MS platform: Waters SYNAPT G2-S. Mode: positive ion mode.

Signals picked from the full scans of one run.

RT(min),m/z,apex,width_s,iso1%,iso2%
1.92,131.049,5.4e2,5,-,-
1.95,751.229,1.0e3,24,-,-
1.97,487.504,5.3e2,36,-,-
2.09,130.122,5.3e2,6,-,-
2.11,759.211,7.2e2,8,-,-
2.19,190.049,7.2e2,5,-,-
2.20,224.028,1.2e3,3,-,-
2.22,118.065,6.6e2,4,-,-
2.22,203.013,5.0e2,5,-,-
2.24,257.029,1.6e3,4,-,-
2.24,355.042,1.0e3,4,-,-
2.24,181.032,6.9e2,4,-,-
2.24,166.072,6.8e2,4,-,-
2.24,196.998,5.6e2,5,-,-
2.24,197.007,5.1e2,4,-,-
2.25,218.989,6.3e2,3,-,-
2.29,130.065,7.2e2,4,-,-
2.31,751.230,1.0e3,12,44,-
2.32,165.102,3.0e3,5,21,-
2.37,377.144,5.9e2,4,-,-
2.45,515.535,9.0e2,21,27,-
2.45,685.207,6.3e2,12,-,-
2.52,758.217,1.8e3,32,65,56
2.52,832.236,1.2e3,11,-,-
2.54,834.234,7.1e2,9,60,-
2.57,684.199,1.6e3,31,63,54
2.57,759.219,1.2e3,34,-,-
2.57,833.238,8.6e2,13,42,49
2.57,297.144,5.6e2,4,-,-
2.59,138.055,4.3e3,5,13,-
2.59,160.133,1.1e3,5,-,-
2.74,751.229,8.7e2,26,-,-
2.74,685.200,8.5e2,58,-,-
2.74,710.202,8.1e2,56,-,-
2.74,487.504,5.2e2,23,-,-
2.91,833.233,6.4e2,20,-,-
2.93,268.299,6.0e2,56,-,-
3.01,760.211,5.1e2,24,-,-
3.04,104.106,2.3e3,5,-,-
3.15,759.217,8.7e2,33,-,-
